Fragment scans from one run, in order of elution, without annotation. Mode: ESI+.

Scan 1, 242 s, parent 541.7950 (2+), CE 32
84.081 12
129.102 29
140.071 5
203.103 10
426.749 6
512.245 5
541.795 100
611.311 9
724.401 12
852.490 7

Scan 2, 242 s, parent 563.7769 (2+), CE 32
110.071 3
191.040 6
448.732 4
541.763 7
542.265 3
548.772 8
549.274 2
554.768 3
563.777 100
1104.569 3

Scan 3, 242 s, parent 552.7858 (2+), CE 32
129.067 3
129.102 3
488.759 4
530.768 4
543.770 2
544.269 5
552.785 100
852.487 3
1082.590 8
1083.580 3

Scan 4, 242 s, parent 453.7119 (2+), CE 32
84.044 30
86.097 15
101.071 14
102.055 15
110.071 22
129.066 22
130.050 65
147.077 100
201.124 33
240.096 16

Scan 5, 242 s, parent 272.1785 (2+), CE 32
56.050 30
72.081 53
74.060 100
84.044 62
84.081 33
86.096 55
129.102 82
203.103 26
313.261 25
442.303 23

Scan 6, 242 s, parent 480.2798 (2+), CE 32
84.081 25
129.102 100
186.124 17
240.134 30
371.229 11
471.276 19
480.280 30
490.263 17
589.330 12
702.414 10

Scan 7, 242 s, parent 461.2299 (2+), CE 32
72.081 100
84.081 29
87.055 34
88.039 84
110.072 32
129.102 44
172.072 68
210.114 33
271.141 42
633.308 30

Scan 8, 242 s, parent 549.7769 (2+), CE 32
84.081 8
110.071 8
129.102 7
201.124 6
318.181 8
411.213 6
527.763 7
540.765 9
541.265 14
549.777 100

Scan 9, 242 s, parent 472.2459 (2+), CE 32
84.044 16
84.081 39
110.071 12
126.055 32
129.102 100
203.103 13
240.134 26
355.161 13
370.706 16
454.264 18

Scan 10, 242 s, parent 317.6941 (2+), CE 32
86.096 100
115.076 14
170.045 15
183.113 16
187.071 21
204.098 37
211.108 14
228.134 52
300.156 15
317.693 22

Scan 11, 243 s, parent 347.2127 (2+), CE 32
84.081 62
110.072 26
129.103 14
256.187 14
265.191 15
287.186 54
287.689 17
338.203 15
347.216 100
352.247 16

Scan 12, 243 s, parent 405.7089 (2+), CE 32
84.081 25
86.096 50
87.055 22
129.102 34
164.082 100
327.170 22
382.708 28
383.714 85
384.216 29
405.708 24

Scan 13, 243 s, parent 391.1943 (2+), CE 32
72.081 47
84.045 13
87.055 14
88.039 10
110.072 28
129.102 11
149.024 15
172.072 10
341.660 16
391.195 100

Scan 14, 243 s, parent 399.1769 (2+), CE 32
84.081 34
86.096 63
87.055 12
88.039 36
110.071 100
129.102 42
141.102 11
156.077 35
158.093 13
201.123 65

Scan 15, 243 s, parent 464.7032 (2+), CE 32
84.044 18
84.081 100
110.072 59
129.069 13
129.102 88
147.076 10
156.077 55
455.267 10
455.763 15
671.296 10

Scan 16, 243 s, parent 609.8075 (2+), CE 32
101.071 9
129.102 16
225.171 10
552.295 9
567.596 30
567.916 11
576.311 10
609.810 100
691.336 12
831.382 9

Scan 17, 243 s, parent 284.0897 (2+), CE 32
84.044 39
84.081 19
110.072 60
156.077 19
249.099 18
261.580 100
267.111 17
275.578 30
284.094 39
286.009 35

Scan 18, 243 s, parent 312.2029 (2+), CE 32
70.065 74
74.060 23
84.044 22
86.096 24
110.072 62
116.071 48
156.077 67
299.062 46
312.204 100
352.248 41

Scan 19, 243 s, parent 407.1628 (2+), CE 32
72.081 100
84.044 21
84.081 51
86.097 28
88.039 35
110.071 42
129.102 72
164.082 23
384.716 26
477.240 38

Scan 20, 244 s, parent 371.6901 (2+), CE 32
72.081 67
84.081 60
86.096 22
88.039 15
110.072 64
129.103 100
156.077 20
226.119 28
240.135 27
357.504 15

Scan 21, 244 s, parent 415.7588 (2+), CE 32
84.045 9
84.081 64
86.097 31
88.040 10
110.072 49
129.103 100
156.077 15
186.125 15
201.123 31
415.758 51

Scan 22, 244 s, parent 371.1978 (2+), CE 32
72.081 77
84.081 61
86.096 60
88.039 22
101.071 16
110.071 98
129.102 100
156.077 21
226.118 34
240.136 19

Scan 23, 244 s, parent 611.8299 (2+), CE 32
110.072 17
129.102 100
147.077 13
472.278 14
569.807 28
570.308 14
584.815 47
585.312 28
602.827 62
603.323 33

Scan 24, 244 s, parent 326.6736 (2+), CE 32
74.060 100
84.045 62
84.081 37
86.097 39
110.072 34
129.103 33
203.102 37
205.097 27
210.113 37
317.669 66

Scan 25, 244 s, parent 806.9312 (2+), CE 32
129.102 3
156.077 15
201.124 10
229.119 3
343.161 4
414.197 3
738.406 6
738.897 4
798.421 4
806.924 100

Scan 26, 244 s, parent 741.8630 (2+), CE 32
110.072 13
129.102 12
187.144 50
215.139 8
218.150 8
590.274 7
634.797 100
635.297 38
741.867 58
1268.588 12

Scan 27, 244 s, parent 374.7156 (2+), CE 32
84.081 33
86.097 11
87.055 18
88.040 14
110.071 59
129.102 20
156.077 100
286.176 13
357.689 21
593.352 35

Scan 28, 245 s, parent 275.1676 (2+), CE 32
84.081 9
110.072 25
234.154 18
234.653 10
243.160 55
243.659 22
252.165 100
252.667 26
266.162 15
275.167 91

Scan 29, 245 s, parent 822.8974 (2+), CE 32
129.102 20
156.077 20
718.257 17
778.389 17
778.890 14
800.890 39
801.388 24
813.894 42
814.393 28
822.895 100

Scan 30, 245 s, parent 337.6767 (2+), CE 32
72.081 31
84.045 100
86.097 50
99.055 21
110.072 24
226.118 54
288.150 32
297.156 36
397.183 21
525.242 21

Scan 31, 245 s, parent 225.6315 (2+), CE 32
70.065 31
86.097 57
132.102 27
142.608 25
175.119 29
205.162 22
207.033 47
209.032 49
228.043 100
229.007 92

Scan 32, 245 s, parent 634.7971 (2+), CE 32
101.071 7
110.072 17
129.102 13
157.097 8
218.150 8
479.312 22
590.271 9
625.793 7
626.287 7
634.797 100

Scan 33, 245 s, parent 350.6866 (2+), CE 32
70.065 9
72.081 16
84.044 32
84.081 30
110.072 100
129.102 26
156.077 34
272.114 8
350.687 63
364.250 8

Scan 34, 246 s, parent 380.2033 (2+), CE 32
72.081 63
84.081 80
86.096 43
87.055 41
88.039 39
110.072 82
129.102 100
156.075 26
172.070 27
302.794 23

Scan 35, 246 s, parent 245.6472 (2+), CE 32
56.050 29
74.060 67
84.045 46
84.081 27
86.097 23
129.102 100
240.134 46
260.196 13
371.227 21
389.238 15

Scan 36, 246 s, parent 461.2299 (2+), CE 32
72.081 100
84.045 49
84.081 62
86.097 48
88.039 71
110.072 98
129.102 67
172.072 59
201.123 48
271.140 36

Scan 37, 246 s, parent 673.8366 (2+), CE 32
129.102 10
226.079 9
337.151 7
576.309 9
664.834 16
665.329 11
673.837 100
691.337 9
819.434 6
947.490 8

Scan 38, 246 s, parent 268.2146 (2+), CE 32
58.065 25
84.081 27
112.112 37
213.161 15
250.696 28
259.701 98
260.202 28
268.214 100
389.279 9
407.290 28

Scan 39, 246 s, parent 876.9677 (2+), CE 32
156.077 49
201.123 36
807.932 100
808.435 71
840.937 34
841.438 27
849.942 48
850.443 37
867.954 65
868.454 53

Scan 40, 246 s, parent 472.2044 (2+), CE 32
70.065 21
84.081 32
86.096 32
110.071 100
129.102 43
156.077 29
201.124 61
357.672 20
454.277 17
472.209 38

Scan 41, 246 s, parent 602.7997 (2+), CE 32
110.072 100
187.107 41
215.103 63
531.243 45
602.799 76
760.845 36
796.363 57
796.863 50
853.876 44
854.372 36

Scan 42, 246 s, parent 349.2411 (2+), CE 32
84.045 30
84.081 46
98.096 42
176.092 65
212.154 35
221.156 46
280.215 100
331.232 54
340.235 70
504.381 34

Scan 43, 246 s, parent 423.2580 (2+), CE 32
70.065 30
74.060 14
84.081 52
110.071 14
129.102 73
203.103 27
204.136 18
275.172 18
423.259 100
615.418 13

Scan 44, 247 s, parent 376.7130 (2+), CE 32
84.044 23
84.081 100
88.039 23
110.071 64
129.102 26
156.077 69
287.184 28
352.247 24
376.715 52
596.357 28

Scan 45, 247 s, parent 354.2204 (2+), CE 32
72.081 45
74.060 23
84.044 24
84.081 56
86.097 16
129.102 100
186.124 18
272.178 19
354.224 28
490.261 17

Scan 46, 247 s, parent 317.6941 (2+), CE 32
84.081 36
110.072 16
156.077 12
255.180 15
263.174 11
272.182 11
286.179 36
295.185 15
317.694 100
350.233 12

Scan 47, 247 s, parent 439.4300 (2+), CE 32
84.081 14
86.096 52
88.039 23
110.072 87
129.103 19
156.077 44
158.094 16
201.123 100
490.934 12
491.267 17

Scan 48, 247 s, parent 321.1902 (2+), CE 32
84.045 11
84.081 33
86.097 7
129.102 76
240.134 10
264.648 21
289.162 31
321.190 100
402.246 50
403.248 8

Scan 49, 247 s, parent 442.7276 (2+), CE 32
70.065 27
86.096 40
110.071 100
120.081 39
136.075 25
230.129 21
231.112 30
436.878 33
437.209 53
437.541 22

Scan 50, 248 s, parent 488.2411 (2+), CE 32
72.081 100
84.045 36
84.081 22
101.071 26
129.102 35
130.050 53
147.077 75
234.109 38
272.124 21
704.356 21

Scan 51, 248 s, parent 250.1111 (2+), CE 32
86.096 86
88.039 75
110.071 100
172.062 50
194.464 41
220.103 30
222.044 32
232.080 59
253.093 35
308.100 38

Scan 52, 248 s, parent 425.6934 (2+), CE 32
84.045 16
84.081 14
86.097 17
110.071 100
126.055 23
129.103 13
156.077 29
201.124 21
209.140 15
647.307 9

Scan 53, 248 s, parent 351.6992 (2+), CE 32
70.065 16
84.044 23
86.096 12
102.055 11
110.071 24
286.151 8
295.156 31
342.694 8
343.192 11
351.698 100

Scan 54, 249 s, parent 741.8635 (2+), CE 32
110.071 11
129.102 13
187.144 38
215.139 7
218.150 6
590.274 7
634.798 100
635.297 35
741.867 59
1268.594 12

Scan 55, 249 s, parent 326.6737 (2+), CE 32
74.060 100
84.045 67
84.081 41
86.096 31
110.072 28
129.103 27
203.103 38
210.114 34
308.664 30
317.669 66

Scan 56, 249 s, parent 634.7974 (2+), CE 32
101.071 8
110.072 14
129.102 13
157.098 8
216.099 5
218.150 7
590.275 8
625.791 7
626.290 8
634.798 100

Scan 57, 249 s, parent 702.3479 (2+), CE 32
129.102 6
159.077 4
172.072 4
187.072 3
477.238 3
576.310 7
691.341 6
702.350 100
819.436 4
947.494 6

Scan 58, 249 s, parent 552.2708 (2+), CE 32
84.044 52
101.071 26
102.055 23
129.102 49
130.050 66
147.077 100
217.081 23
226.082 33
234.108 70
337.151 40

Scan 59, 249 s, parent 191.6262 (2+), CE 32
86.097 68
110.072 29
127.956 7
145.967 10
156.077 100
157.080 5
166.061 6
177.957 8
251.151 13
269.161 17

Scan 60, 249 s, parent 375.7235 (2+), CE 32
84.045 34
84.081 26
87.055 23
88.039 16
110.071 31
156.077 100
287.186 17
358.698 24
375.725 21
595.370 31

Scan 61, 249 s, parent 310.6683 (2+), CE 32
110.072 10
130.050 42
136.076 100
147.077 92
264.124 15
276.086 9
287.666 15
292.115 16
293.113 14
310.668 30

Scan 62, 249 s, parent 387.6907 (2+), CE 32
84.045 46
86.097 100
88.040 23
132.102 50
247.129 16
254.125 21
271.151 16
400.195 12
528.253 15
643.281 19

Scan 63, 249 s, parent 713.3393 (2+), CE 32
110.071 3
576.308 3
620.307 4
669.826 8
670.329 3
704.335 2
704.830 3
705.330 2
713.342 100
850.368 3

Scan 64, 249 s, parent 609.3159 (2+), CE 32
129.102 11
144.077 6
172.072 19
271.140 9
576.314 10
600.805 9
609.317 100
691.341 11
819.435 7
947.497 7

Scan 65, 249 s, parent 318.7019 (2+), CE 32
84.081 38
86.097 15
110.071 73
156.077 28
265.192 14
287.186 29
296.192 12
301.127 12
318.702 100
352.250 11

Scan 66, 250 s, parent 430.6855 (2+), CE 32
84.045 24
84.081 50
86.097 47
88.039 33
110.072 100
129.102 80
154.050 23
156.077 40
201.123 75
480.929 35

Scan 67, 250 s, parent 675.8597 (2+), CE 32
129.102 58
147.076 14
627.845 18
648.844 20
649.343 20
657.848 29
658.341 35
666.852 100
667.353 50
675.854 22

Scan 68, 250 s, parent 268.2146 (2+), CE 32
58.065 27
84.081 29
112.112 38
156.077 18
213.164 13
250.697 34
259.702 99
260.204 29
268.214 100
407.291 26

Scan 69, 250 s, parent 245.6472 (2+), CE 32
56.050 24
74.060 60
84.045 43
84.081 28
86.096 19
113.035 22
126.053 32
129.102 100
183.912 39
240.135 42

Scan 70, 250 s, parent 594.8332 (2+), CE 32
84.081 34
129.102 94
130.050 15
147.077 19
186.124 23
234.109 20
585.829 47
586.323 66
586.819 20
594.835 100

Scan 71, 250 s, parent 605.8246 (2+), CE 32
84.044 9
84.081 7
129.102 20
140.071 8
596.821 40
597.315 58
597.808 21
605.825 100
611.313 8
724.399 10

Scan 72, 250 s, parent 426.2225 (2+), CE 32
84.081 32
86.097 64
110.072 52
129.102 50
176.083 24
221.104 77
249.099 98
377.155 31
417.709 33
426.222 100

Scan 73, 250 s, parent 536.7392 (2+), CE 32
84.044 30
101.071 31
110.072 50
136.076 16
155.081 26
183.076 19
195.087 17
276.156 17
311.135 29
536.739 100

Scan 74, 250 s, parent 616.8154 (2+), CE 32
110.071 3
500.264 2
552.785 7
553.289 3
594.308 3
594.805 3
607.811 14
608.305 18
608.793 6
616.815 100

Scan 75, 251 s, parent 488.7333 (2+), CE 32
72.081 100
84.044 29
84.081 15
102.055 16
106.050 59
129.102 37
240.134 13
337.151 16
355.161 47
754.338 30

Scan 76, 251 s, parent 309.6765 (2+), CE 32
84.045 46
84.081 44
86.097 73
129.102 100
132.102 24
136.076 24
140.071 27
147.077 24
240.134 26
300.671 48

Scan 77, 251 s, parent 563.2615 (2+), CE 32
84.045 22
84.081 20
86.096 14
101.071 13
110.071 49
129.102 28
511.691 24
554.254 22
554.748 16
563.263 100

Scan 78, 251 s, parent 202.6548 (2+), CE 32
84.081 12
85.076 19
112.112 100
120.081 10
129.139 73
146.097 54
184.097 15
189.001 11
192.102 79
194.141 10

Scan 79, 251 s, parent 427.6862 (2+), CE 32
72.081 31
84.045 30
84.081 34
86.097 46
110.072 100
129.102 37
156.078 37
201.124 34
405.689 51
406.193 20

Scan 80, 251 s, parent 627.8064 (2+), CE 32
187.145 4
191.041 7
590.793 5
596.793 4
605.795 10
606.289 4
612.796 4
618.803 13
619.302 11
627.807 100

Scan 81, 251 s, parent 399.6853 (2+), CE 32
84.081 45
86.096 51
88.040 35
110.072 100
129.102 84
156.077 36
201.123 78
202.127 22
363.167 24
455.593 34

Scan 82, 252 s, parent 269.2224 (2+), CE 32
58.065 24
84.081 23
112.112 31
251.704 27
252.206 9
260.214 13
260.709 95
261.211 27
269.222 100
409.306 23

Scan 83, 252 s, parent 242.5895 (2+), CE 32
112.037 30
153.051 30
171.080 20
183.912 36
193.137 11
197.592 100
198.093 12
206.597 34
224.089 32
242.590 58

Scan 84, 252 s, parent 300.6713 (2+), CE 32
84.081 40
86.097 100
129.102 47
132.102 24
138.052 24
184.108 37
204.063 93
212.103 29
243.643 65
300.676 85

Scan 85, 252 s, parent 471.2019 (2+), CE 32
70.065 19
105.066 26
110.071 100
129.103 22
216.097 17
449.207 61
449.706 22
477.729 22
526.265 14
599.794 17

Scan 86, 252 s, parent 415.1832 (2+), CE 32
72.081 34
110.071 87
129.103 31
175.120 27
253.093 57
357.666 32
406.179 32
415.182 100
462.246 32
577.273 36

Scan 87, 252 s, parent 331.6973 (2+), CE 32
70.065 30
84.044 14
110.071 69
114.103 24
120.081 26
156.077 34
286.701 20
309.702 100
310.204 32
463.323 14

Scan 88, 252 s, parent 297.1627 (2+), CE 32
110.071 5
265.021 6
265.154 9
266.995 4
274.159 13
274.660 3
281.051 23
283.030 16
297.163 17
299.062 100

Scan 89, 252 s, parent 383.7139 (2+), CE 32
84.081 21
86.096 39
110.071 18
129.102 24
136.088 37
164.082 25
292.141 20
327.173 19
375.201 19
383.714 100

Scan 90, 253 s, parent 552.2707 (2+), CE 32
84.044 54
84.081 65
86.097 100
110.071 93
129.102 69
147.077 67
396.275 65
397.278 63
513.905 90
770.355 73

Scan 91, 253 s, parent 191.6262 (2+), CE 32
86.097 30
105.935 18
127.956 50
144.959 32
145.967 100
146.097 39
156.077 44
159.946 36
163.977 44
177.957 91

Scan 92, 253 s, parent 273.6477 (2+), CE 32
70.065 18
84.044 100
86.096 67
102.055 15
112.087 17
255.637 20
286.151 16
288.203 24
397.183 51
399.236 21

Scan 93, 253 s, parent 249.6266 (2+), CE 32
110.071 60
132.081 71
144.081 66
159.092 54
170.060 76
189.600 100
203.598 35
213.099 35
235.121 32
241.112 72

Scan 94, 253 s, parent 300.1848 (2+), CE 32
70.065 9
86.096 18
166.114 10
175.120 7
222.657 15
243.643 59
244.144 11
282.051 7
291.672 6
300.185 100

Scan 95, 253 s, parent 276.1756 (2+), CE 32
110.072 22
230.139 19
235.162 23
244.168 50
244.666 19
253.173 100
253.675 23
258.133 10
267.170 13
276.179 94

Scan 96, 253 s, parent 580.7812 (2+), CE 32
84.044 31
129.102 30
130.050 62
147.077 100
159.077 32
187.072 31
217.082 25
234.109 84
704.358 23
927.455 25

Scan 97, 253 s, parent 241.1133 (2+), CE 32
110.072 58
144.081 90
170.060 68
183.912 40
189.600 100
213.099 23
227.021 29
227.937 18
229.003 28
235.119 49

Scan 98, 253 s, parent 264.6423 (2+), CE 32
70.065 20
84.045 100
86.096 65
112.087 19
199.096 11
255.637 10
286.152 19
288.203 20
397.182 36
399.235 18

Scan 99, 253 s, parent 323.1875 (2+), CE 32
70.065 17
84.044 14
86.096 17
90.055 13
129.102 20
216.048 12
218.867 14
266.645 40
314.183 23
323.187 100

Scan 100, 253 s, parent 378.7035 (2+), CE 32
70.066 16
84.044 26
84.081 14
86.097 18
102.055 12
129.102 15
313.156 41
369.698 100
370.200 30
378.706 27

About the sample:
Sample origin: Homo sapiens
Instrument: Thermo Q Exactive HF-X Orbitrap
Material: seminal plasma
Clinical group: low semen quality
Birth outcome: Not-live birth
Sample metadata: chromatography: Reversed phase; Acquity UPLC HSS T3 C18 (100 x 2.1mm, 1.8um); seminal quality: LSQ
Dataset: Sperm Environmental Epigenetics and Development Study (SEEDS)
